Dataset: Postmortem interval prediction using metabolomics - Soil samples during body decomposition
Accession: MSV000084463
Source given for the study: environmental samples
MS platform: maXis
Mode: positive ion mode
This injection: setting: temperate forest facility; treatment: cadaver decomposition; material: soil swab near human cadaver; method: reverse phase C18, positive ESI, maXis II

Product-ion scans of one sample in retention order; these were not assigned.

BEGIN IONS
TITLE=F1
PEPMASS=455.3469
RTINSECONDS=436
455.3408 100
453.2748 10
439.3481 38
437.3036 7
436.3387 8
421.3422 22
414.3916 6
413.3760 36
413.3289 15
395.3786 10
395.3190 11
325.2603 6
231.2113 8
221.1509 7
215.1073 6
183.1652 7
173.1286 21
169.1500 8
137.0981 8
125.1003 7
117.0544 6
91.0440 7
END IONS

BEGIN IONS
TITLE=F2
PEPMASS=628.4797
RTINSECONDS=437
628.4755 100
626.4338 4
571.4883 3
475.3804 10
474.3777 15
460.3194 3
457.3672 4
456.3618 6
418.1801 3
391.2432 9
390.2441 12
373.2433 4
372.2360 5
333.2195 3
313.2680 6
296.2084 5
237.1542 7
236.1470 46
236.1095 7
236.0760 3
203.1168 3
99.0754 3
END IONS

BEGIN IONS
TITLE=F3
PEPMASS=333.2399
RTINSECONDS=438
333.2355 100
331.1517 9
317.2034 4
315.8481 2
264.2422 4
263.1611 4
179.1086 6
174.9709 5
151.0956 4
151.0807 4
150.0701 8
150.0568 8
149.0602 59
END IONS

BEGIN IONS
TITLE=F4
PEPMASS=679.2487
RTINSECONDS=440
677.4647 6
677.4180 2
677.2468 4
677.1579 3
676.4642 2
613.4564 2
369.2931 3
367.1507 8
366.1437 25
365.1346 100
365.0511 4
364.9924 2
339.1111 4
338.1102 12
337.2642 3
337.1068 53
336.9908 3
325.2126 3
236.1534 2
221.1082 3
207.1016 3
END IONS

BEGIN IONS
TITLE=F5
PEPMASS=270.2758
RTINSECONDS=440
270.2735 100
255.2262 10
251.1943 17
245.1526 8
230.1492 7
229.1375 10
223.2057 11
125.1302 7
97.0995 15
95.0851 12
END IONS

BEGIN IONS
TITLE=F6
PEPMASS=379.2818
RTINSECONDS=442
377.2036 39
377.1655 34
363.3387 43
363.1691 37
362.3171 22
361.3080 45
361.2852 34
345.2859 21
345.2323 26
333.2882 28
248.1568 26
236.1281 54
198.1320 30
197.1357 19
189.1087 33
185.1584 35
163.0715 18
159.1197 44
124.0869 39
116.1100 12
116.0712 100
98.9847 40
END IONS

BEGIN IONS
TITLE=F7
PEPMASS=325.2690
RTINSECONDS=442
308.2717 30
307.3023 100
291.2626 39
261.2498 28
253.2045 41
247.0699 45
242.1361 26
227.2039 25
201.1906 63
185.1499 42
175.0905 62
135.1116 43
111.1180 63
109.1063 70
109.0470 17
106.0631 50
81.0726 64
END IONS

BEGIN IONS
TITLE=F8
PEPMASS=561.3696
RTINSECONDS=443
561.3738 100
559.3699 34
559.2722 10
417.2365 8
335.2222 24
309.2480 10
299.1365 13
298.1389 13
268.1669 13
267.1605 55
251.1305 30
251.0999 8
249.1438 18
249.1143 14
227.0941 7
223.0896 8
210.1450 7
207.1299 16
207.0958 12
189.1087 8
181.0886 8
115.0678 7
END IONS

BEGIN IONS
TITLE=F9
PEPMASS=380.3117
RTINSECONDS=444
380.3089 100
365.2891 5
361.3014 6
345.2720 7
335.3053 11
318.3081 8
296.2945 8
279.2180 8
265.1057 3
263.2068 10
247.2357 3
239.1433 8
195.1235 7
193.0968 7
185.1311 10
169.0795 9
159.0082 7
151.1002 7
117.0647 7
116.0701 56
98.9834 9
95.0970 7
END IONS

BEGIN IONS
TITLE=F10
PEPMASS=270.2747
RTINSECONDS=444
270.2781 100
254.2320 7
252.2318 11
252.0973 6
251.2362 13
251.2174 17
233.2158 12
200.1561 7
199.1667 7
195.1737 7
189.1709 7
163.1460 11
163.0426 9
151.1430 6
139.1184 8
139.0704 9
135.1188 5
123.1046 7
110.1027 7
101.0602 10
97.0635 6
93.0687 6
END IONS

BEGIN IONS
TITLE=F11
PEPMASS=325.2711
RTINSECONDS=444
307.2495 25
289.2823 41
279.2594 40
271.2419 66
251.2010 42
243.0390 50
199.1706 55
187.1410 100
151.0802 39
114.8506 59
109.1046 79
END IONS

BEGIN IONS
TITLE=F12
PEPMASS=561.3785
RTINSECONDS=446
559.3416 43
545.2386 29
500.3294 28
439.3079 28
336.2230 30
335.2238 87
335.1846 31
297.1224 28
291.2071 39
281.1276 37
268.1590 29
267.1533 100
266.1511 49
264.1310 32
261.1448 51
254.1761 37
251.1236 44
249.1400 95
248.1624 39
213.1433 29
177.1220 33
165.0888 55
END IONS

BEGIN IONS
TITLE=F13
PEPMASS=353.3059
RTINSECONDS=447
351.2040 23
337.2452 12
336.3051 17
335.2463 19
331.3031 82
331.2207 15
321.2671 16
318.2775 18
317.1893 17
241.0847 18
239.1338 21
223.1769 23
215.1581 17
211.1920 11
211.1050 13
193.1999 16
169.1863 15
131.0854 16
105.0742 22
101.0192 17
98.9839 100
95.0065 15
END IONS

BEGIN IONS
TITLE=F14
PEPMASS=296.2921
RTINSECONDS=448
296.2954 100
280.2348 8
279.2374 20
278.2168 7
277.2177 20
257.2510 7
252.2039 5
245.2226 7
239.2237 6
237.2229 8
226.9499 6
213.1250 7
189.1168 9
179.1172 6
173.1259 8
171.1088 9
163.1034 5
162.1418 6
153.0509 11
152.1426 6
149.1405 8
121.0972 8
END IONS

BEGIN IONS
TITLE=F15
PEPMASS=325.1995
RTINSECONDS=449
325.1971 100
323.2598 18
323.0711 6
303.1039 7
293.2446 16
246.1877 8
207.1206 12
205.1878 13
193.9908 11
190.1423 11
189.0950 9
179.1139 11
173.1171 11
167.0139 10
163.1086 14
136.9962 12
133.0890 21
127.1187 12
99.9862 16
END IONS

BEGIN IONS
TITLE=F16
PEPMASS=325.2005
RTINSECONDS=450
325.1970 100
323.2824 10
323.2526 12
304.0534 11
293.2139 9
291.1905 19
289.2849 10
286.2888 8
273.2538 9
263.2708 19
240.1225 15
207.1240 16
193.1245 13
179.0935 10
167.0904 14
149.1314 15
END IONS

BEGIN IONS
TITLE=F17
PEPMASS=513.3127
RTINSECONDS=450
513.3155 100
511.3233 23
494.3907 18
494.3322 19
493.3857 29
469.3262 16
461.3556 16
457.2695 18
453.3412 15
356.2204 15
337.2644 15
293.2109 39
252.2401 16
223.1356 20
222.1555 15
203.1522 15
191.1757 17
151.1050 15
139.0696 15
135.1210 15
99.0748 16
94.0721 15
END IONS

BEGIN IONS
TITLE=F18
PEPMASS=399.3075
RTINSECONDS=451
397.2922 82
383.2296 67
381.3069 71
379.3939 52
379.3275 49
379.2548 35
355.3436 31
299.2627 53
293.1891 70
270.2277 58
239.2488 48
230.1299 55
221.1472 72
209.2032 100
189.1032 75
184.0613 58
164.1486 76
153.0856 88
148.1168 48
125.0501 57
123.1211 49
121.0828 81
END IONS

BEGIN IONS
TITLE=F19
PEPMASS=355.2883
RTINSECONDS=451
353.2806 81
353.1539 29
353.0830 23
339.3006 22
338.1986 22
337.3318 12
336.2874 26
333.2997 32
332.3081 18
331.3019 100
331.2593 33
318.2789 28
314.2882 28
313.2958 9
311.0975 35
253.2437 37
251.2743 35
245.2103 21
222.0539 24
213.1679 41
88.0241 31
END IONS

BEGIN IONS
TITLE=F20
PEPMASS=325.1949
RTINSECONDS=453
325.1920 100
323.3063 16
323.1793 13
307.2633 19
289.2846 14
280.1437 11
269.1960 9
265.2481 8
265.2080 7
263.1808 7
234.1655 10
234.1105 11
225.0696 6
217.1776 11
184.1581 9
172.1267 14
166.9632 5
143.1594 4
137.0988 17
137.0718 4
121.1039 12
97.1092 14
END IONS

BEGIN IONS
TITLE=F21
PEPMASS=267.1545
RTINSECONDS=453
267.1573 100
265.1224 15
251.8289 4
251.2005 18
207.0574 20
205.1917 19
199.1388 9
197.1096 16
137.1775 5
113.0625 14
END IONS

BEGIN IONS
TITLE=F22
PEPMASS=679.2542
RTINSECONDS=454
677.4383 6
677.3829 3
676.4465 2
675.4769 3
382.1830 2
366.1377 21
366.0606 3
365.1353 100
365.0498 5
339.1130 3
338.1130 6
337.1042 57
306.1943 2
305.1381 2
302.1690 3
249.1491 3
184.0760 2
END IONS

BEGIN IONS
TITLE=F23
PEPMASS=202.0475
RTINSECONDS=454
202.0502 100
156.0714 15
END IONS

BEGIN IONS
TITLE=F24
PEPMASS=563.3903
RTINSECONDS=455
563.3956 91
561.4118 22
561.3608 15
560.3986 7
349.2396 5
337.2392 9
320.2250 7
299.1369 11
298.1362 53
298.0972 9
281.1313 5
267.1551 25
266.1493 6
252.1318 6
251.1273 26
249.1421 17
229.1739 5
208.1292 11
208.1078 5
207.1334 100
165.0895 14
124.0525 10
END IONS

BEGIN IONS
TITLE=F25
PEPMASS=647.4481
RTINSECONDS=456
647.4510 54
645.4321 19
645.3996 18
645.3290 7
519.2560 7
403.2460 8
393.2151 14
349.1965 17
337.1013 91
333.2012 7
319.2232 16
251.1226 14
251.0827 7
250.1175 100
249.1111 8
221.1177 24
221.0889 12
209.1068 8
208.1074 7
207.0952 28
203.1506 7
195.0944 20
END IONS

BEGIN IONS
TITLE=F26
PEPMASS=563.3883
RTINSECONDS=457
563.3859 100
561.4175 15
561.3509 7
560.3960 7
560.3660 8
395.2334 7
337.2247 8
299.1419 12
298.1358 57
268.1626 7
267.1557 50
266.1492 18
252.1299 9
251.1274 33
250.1484 8
249.1441 38
208.1343 15
207.1360 83
207.1061 40
207.0518 9
165.0896 30
124.0499 12
END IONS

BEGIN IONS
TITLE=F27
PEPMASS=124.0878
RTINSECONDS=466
124.0851 100
94.5014 21
END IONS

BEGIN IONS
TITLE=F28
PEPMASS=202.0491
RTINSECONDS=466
202.0498 100
87.0202 11
END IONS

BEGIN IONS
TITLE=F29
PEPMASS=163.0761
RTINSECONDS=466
121.0977 48
105.0351 100
105.0154 70
END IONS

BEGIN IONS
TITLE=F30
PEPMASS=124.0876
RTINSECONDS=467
124.0890 100
123.0829 9
END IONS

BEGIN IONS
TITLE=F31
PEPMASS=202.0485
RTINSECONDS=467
202.0493 100
141.9050 9
END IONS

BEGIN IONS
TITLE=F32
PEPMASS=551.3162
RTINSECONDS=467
551.3126 91
549.3712 100
549.2982 22
548.3926 5
477.2553 4
451.2602 4
419.2200 5
340.2936 6
339.2958 7
283.2660 7
277.1870 5
265.2502 5
263.2163 5
240.0814 5
211.0951 7
211.0659 6
207.0999 5
186.1170 5
175.1068 4
163.1077 5
127.1550 5
107.9438 5
END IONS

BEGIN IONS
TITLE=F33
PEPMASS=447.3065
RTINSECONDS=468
447.3068 19
445.3699 17
445.3304 10
445.2295 26
428.3531 6
427.3578 8
427.2529 5
413.3271 10
409.3293 6
304.2364 28
303.2305 100
276.2057 9
275.2022 20
233.1520 6
231.1710 5
231.1315 5
167.0581 5
163.1234 6
155.0796 6
133.1046 5
121.1026 6
121.0812 5
END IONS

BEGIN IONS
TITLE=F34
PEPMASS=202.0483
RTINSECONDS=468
202.0774 16
202.0484 100
201.4232 7
END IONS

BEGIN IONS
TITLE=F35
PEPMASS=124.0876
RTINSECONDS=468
124.0870 100
124.0562 12
123.1152 16
END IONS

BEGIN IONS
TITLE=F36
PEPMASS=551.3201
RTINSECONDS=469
551.3191 100
549.4479 3
549.3759 41
495.2398 3
477.2468 3
449.2488 6
422.1746 3
395.2087 2
375.1719 2
344.2683 2
337.0916 3
325.2375 2
283.2657 4
240.1647 2
211.0982 8
203.1345 3
199.1017 2
171.1400 2
169.1169 2
165.0903 2
142.1200 3
95.0809 2
END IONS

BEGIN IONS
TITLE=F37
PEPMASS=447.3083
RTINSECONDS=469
445.3586 16
445.3108 9
445.2292 20
445.1693 5
431.3616 6
429.3615 4
428.3615 9
427.3347 6
345.2783 3
343.2365 4
305.2341 4
304.2335 17
304.1784 5
303.2268 100
303.1606 7
283.2061 4
275.1920 4
226.1438 4
169.0742 3
167.0619 8
159.1240 4
157.1028 4
END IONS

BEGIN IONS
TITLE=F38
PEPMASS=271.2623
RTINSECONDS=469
271.2657 100
242.0460 13
233.2164 26
185.1534 26
173.1562 17
163.0753 28
131.1161 15
123.1095 17
93.0690 25
END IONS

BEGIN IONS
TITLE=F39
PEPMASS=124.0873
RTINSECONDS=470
124.0879 100
124.0509 19
123.0929 11
123.0770 10
END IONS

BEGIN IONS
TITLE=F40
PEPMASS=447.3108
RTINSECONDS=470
447.3046 21
445.3618 19
445.3182 10
445.2845 7
445.2310 29
445.1085 6
305.2405 5
304.2318 23
303.2306 100
303.1746 9
280.1660 6
275.1915 6
251.1651 7
243.1377 5
206.1932 7
167.0690 5
164.1478 5
161.1371 7
127.0828 6
125.1365 5
123.0795 5
122.1102 5
END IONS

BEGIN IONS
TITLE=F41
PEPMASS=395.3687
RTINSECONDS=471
395.3685 100
393.3083 7
377.1660 7
375.2834 8
349.2414 8
293.2918 7
287.2844 7
281.2759 10
271.2532 8
263.2495 6
261.2487 8
261.2188 10
250.1492 6
215.1746 16
213.1649 10
199.1389 7
195.1692 6
173.1324 21
161.1336 17
159.1191 16
157.1007 7
117.0750 9
END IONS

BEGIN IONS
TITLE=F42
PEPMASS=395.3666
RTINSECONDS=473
395.3635 100
393.3356 11
337.0908 7
311.2585 7
297.2663 10
289.3074 9
283.2232 9
255.1821 10
227.1838 9
224.1053 7
201.1572 8
199.1432 8
175.1499 7
173.1285 16
159.1081 12
157.0940 9
153.1550 7
145.1089 14
135.0686 7
111.0861 8
107.0879 7
95.0823 14
END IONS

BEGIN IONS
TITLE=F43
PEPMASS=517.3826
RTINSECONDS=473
517.3849 100
515.3775 11
515.2769 4
514.5002 3
514.2524 4
497.3685 3
483.3603 3
479.3409 3
438.3223 3
437.3286 3
434.4520 3
313.2825 3
307.2658 3
279.1652 3
259.1291 4
249.1529 3
209.1122 3
205.1069 4
197.1215 3
185.0790 3
173.0788 3
151.0541 3
END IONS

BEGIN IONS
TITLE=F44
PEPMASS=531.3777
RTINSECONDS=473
529.3994 100
515.3679 28
488.3124 31
468.3419 34
417.2654 23
403.2497 67
403.2183 42
319.2231 31
298.1399 21
269.0729 27
263.2454 23
251.0566 38
243.1446 21
234.1841 28
229.1569 23
228.1288 21
219.1437 26
213.1456 38
189.0975 26
127.0790 21
99.0747 22
97.0670 27
END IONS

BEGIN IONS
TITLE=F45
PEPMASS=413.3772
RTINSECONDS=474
411.3289 50
411.1723 16
396.3667 44
396.2970 17
395.3659 100
395.2885 20
309.2427 17
285.2671 19
261.2534 18
243.1612 16
241.2037 45
233.9960 17
215.1857 23
213.1541 25
207.2108 16
201.1606 35
177.1315 35
161.1267 24
141.0514 19
125.1120 16
121.0656 16
97.0713 17
END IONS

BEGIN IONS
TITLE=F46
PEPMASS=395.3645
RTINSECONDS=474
393.3146 52
379.3569 46
339.2935 43
297.2159 56
286.2722 57
261.2675 48
256.2189 53
247.2317 46
227.1694 52
215.1636 48
203.1654 47
199.1393 42
173.0995 63
171.1114 100
164.1221 74
161.1282 41
157.0849 58
149.1273 42
147.1242 65
146.0942 65
109.1029 50
95.0850 84
END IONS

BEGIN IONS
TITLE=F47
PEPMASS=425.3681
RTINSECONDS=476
425.3745 100
423.3654 23
423.3438 23
407.3662 44
407.3122 25
299.2337 21
257.1936 20
257.0936 29
247.2041 30
232.2153 21
231.2043 21
225.1625 19
217.1925 21
191.1844 20
191.1593 31
191.1241 23
187.1430 29
177.1481 21
175.1451 28
134.9843 21
109.1109 24
95.0845 32
END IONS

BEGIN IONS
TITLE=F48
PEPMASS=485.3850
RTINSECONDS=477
482.3174 53
470.3962 100
467.3338 90
465.3683 49
443.2954 73
442.3316 55
429.2938 68
366.2290 48
313.2703 92
302.9798 45
299.1140 45
279.1445 79
255.2354 51
237.1729 69
218.8710 55
201.1493 60
195.1690 88
191.1058 53
189.1157 79
181.1232 77
121.0999 81
97.0673 84
END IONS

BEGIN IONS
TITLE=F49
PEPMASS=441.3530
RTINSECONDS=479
441.3569 100
439.3616 9
426.3448 3
426.3165 5
424.3249 4
423.3389 3
423.2632 4
421.3303 7
415.2103 3
405.4088 5
403.3621 3
395.2967 4
383.2295 3
363.2102 3
327.2703 3
323.2089 4
319.3306 4
297.2541 4
243.1742 3
235.1806 4
231.1341 3
123.1172 8
END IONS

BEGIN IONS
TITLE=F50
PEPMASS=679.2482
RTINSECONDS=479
677.5125 11
677.4717 10
677.4229 7
677.3516 6
676.4266 8
675.3772 5
661.4928 8
516.4537 6
428.2157 6
397.1711 6
366.1409 28
365.1339 100
365.0586 11
338.1167 6
338.0872 10
337.9811 6
337.1062 74
335.1610 6
275.0615 6
249.0987 8
245.1791 6
241.1510 6
END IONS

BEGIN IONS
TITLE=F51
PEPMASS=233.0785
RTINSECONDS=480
233.0747 100
121.5412 7
END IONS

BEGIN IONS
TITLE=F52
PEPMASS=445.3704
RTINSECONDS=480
443.3553 92
443.3250 100
427.3375 65
426.3472 48
425.3286 48
409.3592 36
389.1794 36
382.3498 38
273.1900 41
261.1018 33
259.2208 32
247.2381 39
245.1434 58
239.1743 32
207.2100 32
203.1643 35
197.1821 42
189.1405 38
128.1141 38
117.0695 33
95.0860 44
83.0880 43
END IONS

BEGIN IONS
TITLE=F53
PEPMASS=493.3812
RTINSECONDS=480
478.4048 17
477.3357 18
475.3723 28
453.2873 17
325.2805 17
310.2871 17
297.2355 16
295.2137 25
293.1667 24
280.2394 22
279.2302 100
251.2336 39
215.1658 31
215.1192 20
211.1046 21
199.1130 20
183.9764 17
183.1285 28
175.1514 27
149.1364 17
111.1206 20
95.0874 21
END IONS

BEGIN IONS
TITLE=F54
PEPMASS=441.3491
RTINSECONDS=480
441.3520 100
439.3996 18
439.3394 34
425.3541 21
423.3661 22
422.3112 19
371.3401 18
309.2156 17
299.2235 23
285.2251 17
283.2128 17
271.2240 17
235.1807 20
231.2127 18
231.1847 20
227.1225 15
221.2008 20
191.1863 19
173.1400 19
171.0317 22
165.1805 16
121.0903 17
END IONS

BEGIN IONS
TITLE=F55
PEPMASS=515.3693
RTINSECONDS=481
515.3644 100
513.5073 6
513.4355 8
513.3964 13
513.3436 7
513.3099 15
495.3112 5
455.2964 5
454.3507 7
453.3739 8
381.2120 5
269.2226 5
263.1995 8
249.1888 7
232.1582 5
229.0818 9
203.1801 18
201.1602 6
191.1803 19
167.1087 5
163.0769 5
95.0902 5
END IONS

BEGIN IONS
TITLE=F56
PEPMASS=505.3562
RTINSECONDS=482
503.2858 49
487.3882 53
466.3179 63
361.2714 100
351.1248 89
335.2650 63
319.2702 75
277.2057 61
277.1418 72
268.1601 58
223.0975 68
223.0696 86
213.1475 62
190.0003 82
188.0723 87
177.1569 61
175.1554 53
163.1408 65
163.1227 91
148.0311 70
135.1225 68
133.1010 72
END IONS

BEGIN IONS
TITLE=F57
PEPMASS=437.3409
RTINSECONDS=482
437.3402 100
435.3089 1
435.2705 2
421.3657 1
419.3416 2
418.3613 1
377.1373 1
309.2558 1
265.2545 1
231.1088 1
225.1584 2
213.1253 2
175.1458 1
174.1270 1
173.1363 1
171.1157 3
167.0703 1
159.1124 1
157.1208 1
157.0986 1
155.1482 1
125.0565 1
END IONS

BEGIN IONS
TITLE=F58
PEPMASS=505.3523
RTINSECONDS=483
505.3528 100
503.3706 24
467.3123 14
461.3363 17
425.3374 12
404.3248 10
391.2495 13
373.1694 11
345.2609 11
321.1757 15
297.2406 14
293.2198 20
266.1520 15
247.0923 11
242.1344 14
241.2004 11
233.1515 11
211.0763 27
210.1064 14
194.0892 11
183.0965 15
155.1122 24
END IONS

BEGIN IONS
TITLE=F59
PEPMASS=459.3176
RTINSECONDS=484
459.3223 100
457.3708 11
457.3390 5
457.2992 5
443.3489 2
441.3856 2
440.3610 2
440.2636 2
439.3629 4
430.2906 2
429.2823 3
427.2051 2
285.2538 2
280.2235 2
250.2211 2
243.2150 2
199.1451 2
195.1028 2
184.1310 3
179.1302 2
109.1135 2
91.0549 2
END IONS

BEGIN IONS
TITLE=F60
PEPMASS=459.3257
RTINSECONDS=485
459.3245 100
457.3607 36
443.3474 6
441.3712 6
440.3675 8
439.3162 6
412.3429 6
411.3727 8
411.3504 9
334.2893 7
303.2368 9
299.2010 6
243.1907 9
231.1581 6
221.1572 6
217.1536 6
205.1867 7
189.1293 9
189.0887 7
186.1315 6
183.1180 9
177.0536 7
END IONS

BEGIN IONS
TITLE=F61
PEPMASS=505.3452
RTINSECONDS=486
503.3308 40
502.8520 62
482.3666 36
481.3654 100
465.3282 37
463.3727 80
463.3434 56
313.2005 32
309.0980 31
303.1986 36
293.2045 54
277.2067 45
265.1194 37
249.0756 42
225.1921 40
225.1478 29
207.1325 30
194.1690 31
194.0859 36
174.1338 41
159.1200 38
95.0734 41
END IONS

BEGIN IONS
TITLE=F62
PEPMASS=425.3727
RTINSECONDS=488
425.3707 100
423.3654 14
423.3153 21
407.3712 28
407.2808 19
271.2498 19
233.1966 20
229.1975 15
218.1801 23
217.1958 15
215.1835 18
209.1117 17
207.1639 23
205.1918 20
205.1680 21
203.1803 26
191.1638 16
187.1265 17
175.1049 15
173.1320 27
163.1477 19
109.1004 17
END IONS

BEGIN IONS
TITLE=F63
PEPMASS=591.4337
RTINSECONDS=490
589.4278 100
588.3885 27
337.1927 24
318.1340 24
311.2190 22
310.2778 29
298.1448 28
273.1546 22
268.1635 21
267.1600 29
265.1265 22
249.1362 26
239.1826 24
239.1413 22
233.2151 24
207.1394 35
207.0946 33
183.1044 24
176.0999 23
161.0787 21
113.0965 33
94.0680 23
END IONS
